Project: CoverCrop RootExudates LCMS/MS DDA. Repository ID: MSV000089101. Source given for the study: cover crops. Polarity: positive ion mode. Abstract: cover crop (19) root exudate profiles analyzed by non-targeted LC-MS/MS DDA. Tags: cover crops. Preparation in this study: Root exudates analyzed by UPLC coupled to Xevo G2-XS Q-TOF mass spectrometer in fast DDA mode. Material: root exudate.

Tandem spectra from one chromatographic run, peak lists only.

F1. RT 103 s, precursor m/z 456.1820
m/z 258.133/100; 276.149/93; 230.142/74; 259.140/61; 276.136/57; 248.153/45; 127.037/36; 246.131/26; 393.018/24; 127.047/21; 144.100/20; 164.119/19; 132.101/18; 120.079/18; 259.128/17; 211.073/17; 276.163/17; 258.150/17; 230.129/16; 277.148/14; 294.103/13; 210.114/12; 212.134/12; 166.094/12; 88.040/12; 98.979/11; 438.147/11; 166.083/11

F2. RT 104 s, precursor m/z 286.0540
m/z 240.078/100; 222.073/24; 222.062/16; 241.082/9; 213.065/7; 213.074/6; 223.053/5; 223.068/5; 196.062/4; 226.148/3; 241.073/3; 185.077/3; 185.088/3; 110.076/2

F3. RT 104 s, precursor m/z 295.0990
m/z 149.024/100; 84.082/56; 180.102/29; 130.048/27; 84.076/25; 150.099/24; 84.042/17; 119.077/17; 123.101/16; 130.090/16; 196.063/16; 67.055/16; 135.074/15; 278.121/15; 204.074/13; 199.020/13; 167.119/11; 231.110/11; 150.022/11; 120.079/11; 195.083/11; 136.081/10; 232.102/10; 109.975/10; 277.147/9; 172.067/9; 193.095/9; 126.057/8

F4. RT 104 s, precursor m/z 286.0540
m/z 240.078/100; 222.066/29; 213.068/12; 241.079/10; 241.088/5; 222.151/4; 223.068/4; 194.078/3; 185.071/3; 223.051/3; 112.119/3; 226.111/2; 154.065/2; 194.065/2

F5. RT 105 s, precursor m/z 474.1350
m/z 120.084/100; 166.087/51; 260.090/47; 167.097/21; 229.819/19; 149.060/15; 200.137/15; 141.065/11; 327.113/11; 200.055/10; 242.115/10; 378.083/9; 168.033/8; 204.984/8; 227.071/8; 313.181/8; 392.206/8; 129.069/8; 390.071/8; 152.068/7; 201.123/7; 161.072/7; 228.137/7; 175.001/7; 273.107/7; 397.982/7; 307.147/6; 200.143/6

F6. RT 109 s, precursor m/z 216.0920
m/z 74.024/100; 88.039/94; 83.086/44; 116.034/19; 55.053/12; 70.030/10; 134.043/7; 84.090/5; 55.058/4; 70.025/4; 156.080/3; 75.024/2; 199.098/2

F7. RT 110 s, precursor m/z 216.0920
m/z 74.024/100; 88.041/83; 83.087/40; 116.035/21; 70.030/21; 55.055/16; 175.013/7; 134.047/7; 147.995/4; 84.089/3; 156.103/2

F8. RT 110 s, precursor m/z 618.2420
m/z 276.151/100; 276.139/61; 438.197/15; 258.137/15; 166.087/14; 238.070/12; 277.148/12; 420.200/11; 602.069/10; 277.076/9; 425.000/9; 210.117/9; 230.145/8; 244.159/8; 405.015/8; 245.160/8; 454.104/7; 231.023/7; 445.082/7; 454.059/6; 258.124/6; 158.125/5; 262.160/5; 170.117/5; 343.122/5; 571.068/5; 233.103/5; 609.750/5

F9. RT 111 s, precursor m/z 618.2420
m/z 276.139/100; 276.153/73; 312.097/26; 517.191/24; 258.134/21; 262.168/17; 438.195/14; 359.090/13; 238.073/13; 277.137/12; 230.153/12; 500.204/11; 214.057/10; 304.116/9; 210.109/8; 559.200/8; 274.091/8; 467.163/8; 425.183/7; 446.219/7; 263.994/6; 116.109/6; 132.109/6; 256.077/6; 289.180/6; 358.067/6; 427.100/6; 455.060/6

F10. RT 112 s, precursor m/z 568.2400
m/z 244.154/100; 550.256/73; 262.170/57; 404.054/35; 262.159/27; 226.146/25; 178.125/24; 166.086/18; 550.232/15; 282.076/15; 406.206/14; 183.076/11; 263.182/11; 253.091/10; 388.211/10; 178.119/10; 308.109/10; 411.136/10; 213.097/9; 361.177/9; 116.069/8; 243.029/8; 375.294/8; 405.178/8; 449.180/8; 294.134/8; 378.186/8; 227.146/8

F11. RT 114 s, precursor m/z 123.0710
m/z 107.070/100; 78.043/97; 80.057/87; 108.076/82; 107.064/51; 92.059/31; 106.065/29; 77.037/28; 80.063/25; 107.078/22; 79.055/17; 77.040/15; 80.050/15; 121.089/13; 82.075/12; 95.067/10; 77.054/9; 67.056/9; 95.078/9; 81.062/8; 82.079/8; 92.048/7; 105.051/6; 96.043/6; 106.074/6; 82.068/5; 79.036/5; 79.051/5

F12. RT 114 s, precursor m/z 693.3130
m/z 262.170/100; 262.160/44; 232.153/39; 244.155/28; 232.166/14; 244.164/12; 214.148/7; 351.103/6; 244.142/4; 263.162/4; 245.164/3; 214.138/3; 321.086/3; 510.218/3; 166.089/2; 233.159/2; 353.060/2; 136.071/2; 186.082/2

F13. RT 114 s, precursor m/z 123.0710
m/z 80.055/100; 107.068/83; 108.077/53; 121.084/45; 107.076/30; 79.055/28; 106.070/27; 78.045/25; 80.062/20; 106.062/16; 77.038/16; 92.056/13; 95.068/12; 95.060/11; 78.037/8; 81.066/8; 93.061/7; 95.074/6; 94.063/6; 54.041/6; 82.072/4; 109.055/4; 96.045/4; 81.054/4; 104.047/4; 97.081/3; 66.047/3; 68.046/3

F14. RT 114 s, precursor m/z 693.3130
m/z 262.166/100; 232.154/41; 244.155/22; 214.144/14; 263.172/10; 233.156/3

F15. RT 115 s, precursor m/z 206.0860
m/z 145.088/100; 122.098/56; 146.094/40; 160.119/34; 188.112/31; 189.120/29; 160.110/24; 83.091/23; 136.061/22; 136.070/22; 160.041/19; 91.060/19; 120.080/19; 178.132/18; 122.093/17; 188.035/14; 124.039/13; 77.038/11; 132.048/11; 147.102/11; 104.049/10; 161.069/10; 161.126/10; 158.099/9; 121.095/9; 160.032/9; 107.065/9; 121.088/9

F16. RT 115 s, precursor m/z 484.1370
m/z 262.168/100; 244.153/90; 120.083/40; 166.093/29; 143.036/23; 244.169/14; 166.082/13; 177.102/13; 357.123/13; 263.173/12; 305.156/10; 120.075/9; 245.172/8; 254.082/8; 302.155/8; 116.083/8; 234.057/8; 237.080/8; 444.071/8; 213.114/7; 286.132/7; 221.095/7; 97.063/6; 214.144/6; 232.097/6; 269.031/6; 346.093/6; 285.163/6

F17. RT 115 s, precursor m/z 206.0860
m/z 122.101/100; 146.098/85; 161.122/71; 145.083/60; 122.092/59; 145.090/59; 188.111/50; 120.083/48; 160.042/45; 104.052/44; 136.069/41; 158.103/37; 189.032/35; 189.108/34; 128.105/34; 131.070/30; 160.110/29; 132.045/27; 188.030/27; 130.068/26; 136.080/24; 148.094/24; 119.088/22; 162.131/22; 144.081/20; 125.069/19; 162.096/18; 170.025/18

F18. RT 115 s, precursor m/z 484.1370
m/z 262.168/100; 244.152/93; 244.164/43; 120.081/23; 265.058/22; 166.093/20; 257.021/18; 251.100/14; 467.218/14; 241.073/13; 334.068/13; 281.111/12; 147.073/12; 287.018/12; 359.168/11; 166.084/11; 467.265/10; 302.158/10; 262.137/9; 304.116/9; 170.074/8; 263.124/8; 204.132/8; 285.002/8; 353.114/8; 398.164/8; 251.152/8; 379.056/8

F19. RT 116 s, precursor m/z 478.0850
m/z 380.132/100; 305.086/25; 142.098/20; 120.080/15; 304.174/13; 287.143/12; 396.153/12; 184.094/10; 332.132/9; 266.081/8; 183.041/8; 343.135/8; 120.087/8; 178.081/8; 244.163/8; 242.082/7; 381.130/7; 154.123/7; 282.087/7; 414.210/7; 232.061/7; 414.135/6; 333.102/6; 335.115/6; 425.155/6; 229.134/6; 273.013/6; 461.221/6

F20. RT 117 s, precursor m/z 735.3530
m/z 262.169/100; 244.150/14; 355.108/12; 634.187/12; 166.082/11; 604.281/8; 236.075/8; 460.148/8; 578.184/8; 262.147/7; 263.107/7; 675.164/7; 185.129/6; 560.207/6; 263.168/6; 304.965/6; 719.124/6; 231.074/6; 509.157/6; 620.203/6; 289.073/5; 379.770/5; 385.051/5; 407.193/5; 502.986/5

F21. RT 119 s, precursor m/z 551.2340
m/z 244.160/100; 226.161/85; 486.160/82; 290.075/73; 303.129/72; 177.105/70; 303.156/65; 320.995/58; 534.261/57; 257.133/55; 467.266/55; 300.066/53; 533.252/53; 506.206/52; 516.163/52; 516.206/52; 469.172/47; 492.098/47; 272.043/45; 404.264/45; 442.162/43; 256.017/42; 204.148/40; 282.120/40; 533.000/40; 232.157/38; 307.090/38; 435.147/38

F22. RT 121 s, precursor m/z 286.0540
m/z 240.078/100; 222.068/32; 241.081/12; 213.064/11; 223.070/5; 213.076/2

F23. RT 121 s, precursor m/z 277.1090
m/z 98.061/100; 140.070/48; 201.049/46; 145.077/37; 148.111/35; 149.078/28; 123.072/26; 100.055/20; 158.080/18; 99.043/17; 214.142/17; 122.063/17; 94.066/17; 178.091/17; 220.104/17; 146.060/16; 81.040/16; 160.088/16; 95.058/16; 190.101/15; 112.043/15; 187.088/14; 71.049/14; 156.067/14; 158.094/14; 152.069/14; 124.071/13; 144.066/13

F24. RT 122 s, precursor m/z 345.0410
m/z 214.142/100; 230.044/18; 72.083/12; 170.024/11; 301.188/10; 177.103/9; 123.043/9; 182.083/9; 112.112/9; 118.068/8; 120.077/8; 132.068/7; 156.025/7; 286.174/6; 88.048/6; 91.063/6; 136.086/6; 180.061/6; 286.093/6; 224.088/5; 213.262/5; 214.088/5; 196.131/5; 198.042/5; 72.077/5; 171.154/5; 241.092/5; 286.165/5

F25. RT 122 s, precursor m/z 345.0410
m/z 214.146/100; 170.022/39; 230.049/29; 72.083/25; 171.148/22; 226.118/18; 132.067/15; 301.164/15; 118.068/14; 186.100/13; 102.063/13; 247.142/12; 269.095/12; 198.039/11; 238.083/11; 259.031/10; 223.119/9; 109.027/9; 110.069/9; 133.084/8; 138.027/8; 157.049/8; 255.873/8; 86.099/8; 87.041/8; 231.056/8; 284.117/8; 148.054/8

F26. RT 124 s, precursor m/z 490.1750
m/z 310.129/100; 292.117/31; 166.086/30; 348.069/26; 244.103/20; 229.126/19; 232.157/19; 165.111/19; 312.115/18; 199.115/17; 311.140/17; 214.145/16; 264.131/15; 127.047/15; 120.084/15; 86.100/13; 132.080/13; 132.089/13; 72.086/12; 209.095/12; 262.191/12; 301.130/12; 375.226/12; 414.236/12; 192.012/11; 411.108/11; 342.209/10; 161.066/10

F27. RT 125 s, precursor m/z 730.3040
m/z 262.164/100; 424.217/79; 244.160/40; 97.034/36; 262.173/33; 568.263/32; 319.119/31; 581.278/30; 406.206/27; 446.094/25; 262.152/24; 534.251/20; 263.170/19; 515.259/19; 453.139/18; 244.119/17; 425.209/17; 244.148/15; 550.257/14; 227.151/13; 292.115/13; 557.124/13; 656.136/13; 348.051/13; 540.090/13; 233.126/12; 422.152/12; 403.095/11

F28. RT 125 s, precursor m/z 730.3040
m/z 730.314/100; 262.168/48; 244.154/26; 653.254/14; 424.219/9; 434.136/8; 685.316/7; 712.133/6; 177.105/5; 262.121/5; 425.222/5; 215.154/5; 407.228/5; 618.179/4; 280.123/4; 361.186/4; 416.136/4; 712.303/4; 492.195/4; 505.437/4; 713.255/3; 317.188/3; 406.222/3; 390.223/3; 216.125/3; 313.052/3; 651.337/3; 468.170/3

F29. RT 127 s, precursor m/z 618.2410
m/z 276.145/100; 132.101/32; 258.139/27; 277.144/20; 230.132/17; 600.260/13; 601.260/12; 601.295/11; 182.086/7; 334.108/7; 366.145/5; 296.141/5; 367.119/5; 338.155/5; 112.077/5; 253.084/5; 210.112/5; 146.066/5; 453.198/5; 214.157/5; 173.060/4; 438.208/4; 248.149/4; 433.165/4; 547.195/4; 230.148/4; 600.279/4; 232.157/4

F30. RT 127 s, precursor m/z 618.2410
m/z 276.144/100; 277.146/30; 258.135/16; 230.140/14; 600.258/14; 343.173/12; 132.101/11; 438.203/11; 601.269/10; 443.220/8; 556.317/8; 618.247/7; 291.090/7; 258.152/6; 380.164/6; 250.115/6; 259.082/6; 309.084/5; 439.164/5; 420.188/5; 456.138/5; 256.134/5; 270.173/5; 212.137/5; 87.104/4; 343.164/4; 355.108/4; 247.127/4

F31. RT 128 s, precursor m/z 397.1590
m/z 281.154/100; 157.098/23; 110.075/23; 213.132/18; 203.082/16; 158.058/12; 232.114/12; 337.124/12; 263.110/11; 140.074/11; 397.155/11; 223.099/10; 213.023/10; 282.149/10; 112.053/10; 231.103/10; 244.160/10; 229.111/9; 264.131/9; 197.142/9; 205.085/9; 279.118/9; 296.120/9; 193.028/9; 236.082/9; 102.072/8; 182.094/8; 236.127/8

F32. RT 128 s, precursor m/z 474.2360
m/z 281.151/100; 282.160/19; 429.155/18; 275.114/12; 150.128/9; 327.122/9; 336.144/8; 260.082/8; 456.115/7; 117.070/6; 215.104/6; 229.133/6; 109.075/6; 244.127/6; 359.146/6; 314.233/6; 177.096/5; 319.086/5; 215.141/5; 184.078/5; 273.072/5; 439.173/5; 293.153/4; 457.108/4; 247.082/4; 218.096/4; 264.137/4; 313.100/4

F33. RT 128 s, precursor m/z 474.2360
m/z 281.152/100; 281.141/28; 239.029/15; 116.073/11; 260.086/10; 282.159/8; 327.128/8; 272.146/7; 432.211/7; 277.144/6; 282.147/6; 186.114/6; 456.145/5; 406.692/5; 440.128/4; 177.097/4; 474.229/4; 330.182/4; 217.117/4; 327.118/4; 295.078/4; 325.100/4; 293.120/3; 200.955/3; 208.146/3; 209.096/3; 241.090/3; 273.118/3

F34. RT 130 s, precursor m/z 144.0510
m/z 115.055/100; 127.052/73; 91.055/53; 103.055/46; 77.039/37; 128.050/32; 127.061/32; 117.070/22; 117.064/22; 126.053/18; 116.062/17; 89.044/16; 129.059/16; 142.063/10; 101.042/9; 130.068/9; 104.061/8; 128.061/5; 89.037/5; 142.079/5; 60.002/5; 90.029/5; 126.047/5; 102.046/4; 118.070/4; 116.067/4; 105.043/4

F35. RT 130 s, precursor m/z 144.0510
m/z 115.055/100; 127.057/74; 127.050/45; 91.054/42; 103.052/29; 128.047/27; 117.072/25; 117.056/25; 91.060/24; 103.058/21; 129.058/19; 102.055/19; 142.063/18; 116.052/17; 90.052/16; 103.063/16; 89.040/16; 115.065/15; 104.064/15; 77.036/11; 118.063/10; 116.063/10; 102.036/9; 144.054/9; 101.039/8; 93.055/8; 128.057/8; 65.041/6

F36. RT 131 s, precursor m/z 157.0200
m/z 111.045/100; 130.066/41; 89.042/25; 103.052/20; 111.054/16; 112.053/14; 142.068/13; 112.045/12; 55.057/11; 69.001/11; 90.049/10; 128.049/9; 104.046/8; 113.031/7; 103.059/6; 53.001/6; 81.045/6; 93.031/6; 142.021/6; 141.063/5; 117.029/5; 129.040/5; 141.073/5; 78.044/5; 83.048/5; 110.075/5; 77.031/5; 83.016/5

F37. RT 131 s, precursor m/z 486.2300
m/z 281.150/100; 281.165/32; 206.116/14; 282.154/9; 160.076/9; 220.146/9; 342.169/8; 439.203/8; 262.093/7; 177.101/7; 426.247/7; 127.043/7; 334.146/6; 319.093/6; 443.163/5; 486.237/5; 287.150/5; 198.090/5; 382.170/5; 255.104/5; 368.098/5; 442.055/4; 116.090/4; 452.157/4; 396.185/4; 249.162/4; 273.133/4; 175.090/4

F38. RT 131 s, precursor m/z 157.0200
m/z 111.045/100; 111.052/28; 130.063/19; 129.061/19; 85.031/12; 117.067/10; 79.040/10; 112.049/10; 115.053/9; 77.036/8; 130.071/8; 117.057/8; 127.055/8; 142.067/6; 131.053/6; 101.109/5; 109.027/5; 84.082/5; 83.011/5; 128.058/5; 129.037/4; 74.025/4; 101.042/4; 113.031/4; 113.039/4; 142.061/4; 95.020/4; 102.045/4

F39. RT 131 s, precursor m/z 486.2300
m/z 281.154/100; 281.143/66; 116.081/19; 197.074/14; 76.053/14; 324.158/12; 130.057/10; 84.082/10; 209.068/10; 254.070/9; 469.178/9; 149.040/9; 231.120/9; 174.089/9; 175.126/9; 335.135/9; 160.070/8; 151.117/8; 225.097/8; 300.105/8; 110.070/7; 366.227/7; 112.082/7; 171.117/7; 282.153/7; 393.131/7; 257.086/7; 261.160/7

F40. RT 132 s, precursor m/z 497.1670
m/z 246.098/100; 234.087/94; 216.078/63; 264.110/54; 214.142/49; 215.150/38; 479.230/37; 173.097/36; 246.113/35; 115.051/29; 170.066/26; 216.091/24; 170.074/24; 198.071/22; 282.070/22; 234.098/20; 480.241/20; 254.115/19; 172.088/19; 479.183/19; 217.085/17; 314.135/17; 264.119/16; 248.112/16; 233.163/16; 218.107/15; 228.085/15; 232.153/15

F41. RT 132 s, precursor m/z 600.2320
m/z 582.240/100; 244.156/43; 583.248/38; 258.139/20; 438.199/19; 276.145/18; 298.155/16; 557.216/13; 557.245/13; 244.171/11; 420.179/10; 177.074/10; 472.144/9; 420.195/9; 177.098/8; 292.094/7; 424.135/7; 112.054/7; 262.160/7; 469.273/7; 307.100/7; 280.105/7; 124.109/6; 393.133/6; 421.177/6; 340.049/6; 158.054/6; 258.148/5

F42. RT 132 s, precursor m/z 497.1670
m/z 234.086/100; 214.145/98; 216.083/89; 246.095/83; 234.096/65; 170.080/60; 479.234/45; 170.068/45; 264.109/41; 200.092/37; 202.117/36; 233.162/31; 232.159/31; 215.146/30; 115.041/27; 198.084/27; 479.158/26; 217.077/25; 239.098/25; 235.094/24; 235.081/23; 232.149/23; 130.051/23; 180.069/22; 218.102/22; 479.217/22; 232.064/21; 306.079/21

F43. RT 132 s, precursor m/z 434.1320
m/z 315.098/100; 114.057/13; 316.098/11; 232.059/9; 416.159/8; 271.118/8; 271.104/7; 416.145/6; 174.059/5; 298.121/5; 244.154/5; 171.109/4; 215.170/4; 215.120/4; 298.132/4; 147.080/4; 370.139/4; 228.098/4; 172.099/3; 176.808/3; 316.120/3; 302.161/3; 233.069/3; 416.208/3; 116.083/3; 154.086/3; 186.057/3; 172.118/3

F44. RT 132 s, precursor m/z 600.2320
m/z 582.244/100; 276.145/40; 244.160/28; 258.134/27; 420.191/20; 438.192/15; 262.176/12; 583.235/12; 175.117/10; 583.253/9; 216.107/9; 410.178/8; 245.164/8; 256.174/8; 277.147/8; 564.237/8; 128.068/8; 438.147/7; 93.050/7; 582.159/7; 220.069/7; 259.098/7; 216.125/7; 297.188/7; 509.193/7; 261.108/7; 152.103/6; 262.164/6

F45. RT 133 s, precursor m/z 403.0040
m/z 151.985/100; 130.051/20; 84.043/18; 250.077/16; 105.976/15; 166.928/13; 166.937/12; 186.024/11; 273.982/11; 102.988/11; 215.092/10; 295.005/9; 343.183/9; 115.084/9; 204.117/9; 120.080/8; 89.027/8; 74.023/8; 184.937/8; 268.981/8; 187.082/8; 188.036/8; 238.109/8; 192.089/8; 219.078/7; 193.130/7; 96.083/7; 171.993/7

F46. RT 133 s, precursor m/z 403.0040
m/z 151.984/100; 130.052/34; 166.927/31; 184.946/24; 244.155/24; 84.049/19; 105.985/13; 74.023/13; 241.117/11; 249.174/11; 270.173/10; 138.113/10; 160.069/10; 183.119/9; 121.003/8; 121.083/8; 154.058/8; 171.984/8; 177.099/8; 87.001/8; 153.095/8; 162.074/8; 102.984/7; 282.079/7; 273.992/7; 247.136/7; 116.038/7; 128.079/7

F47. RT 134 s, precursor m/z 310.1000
m/z 120.082/100; 132.081/82; 264.125/58; 198.092/40; 103.054/27; 171.081/26; 91.054/22; 244.101/21; 143.057/15; 202.088/13; 144.082/12; 149.029/12; 130.072/12; 97.031/12; 246.117/11; 161.068/10; 127.040/10; 210.091/9; 112.043/9; 133.083/9; 161.076/8; 130.062/8; 174.098/8; 166.085/8; 144.089/8; 85.027/7; 156.078/7; 168.085/7

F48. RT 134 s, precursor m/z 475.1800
m/z 260.089/100; 200.068/48; 276.106/8; 261.099/5; 134.044/5; 201.070/5; 360.163/5; 298.187/5; 216.118/5; 337.105/5; 164.077/4; 227.118/4; 261.123/4; 216.090/3; 311.113/3; 353.210/3; 457.138/3; 141.072/3; 200.096/3; 174.085/3; 202.061/3; 218.084/3; 288.096/3; 234.132/3; 62.981/3; 198.112/3; 342.217/3; 422.212/3

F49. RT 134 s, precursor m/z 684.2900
m/z 469.187/100; 409.171/17; 470.191/14; 216.128/7; 254.077/5; 349.144/3; 182.090/3; 487.173/2; 191.034/2

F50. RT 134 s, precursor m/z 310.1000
m/z 120.081/100; 132.081/90; 264.125/52; 198.094/26; 171.084/25; 130.064/23; 246.112/22; 244.096/18; 103.054/18; 91.053/17; 112.041/16; 105.071/16; 144.085/15; 143.059/15; 161.067/12; 162.091/11; 198.087/10; 149.022/10; 156.081/9; 130.072/9; 202.086/9; 115.054/8; 97.029/8; 144.076/7; 133.088/7; 133.081/7; 178.086/6; 199.095/6

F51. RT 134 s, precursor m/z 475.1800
m/z 260.088/100; 200.067/58; 216.127/13; 261.095/12; 313.066/6; 326.173/6; 180.070/6; 177.095/5; 301.144/5; 431.175/5; 156.090/5; 326.153/5; 285.816/5; 174.117/4; 339.171/4; 241.086/4; 359.060/4; 72.081/4; 262.088/4; 277.029/4; 234.086/4; 259.097/3; 147.074/3; 422.010/3; 118.063/3; 170.081/3; 115.058/3; 309.085/3
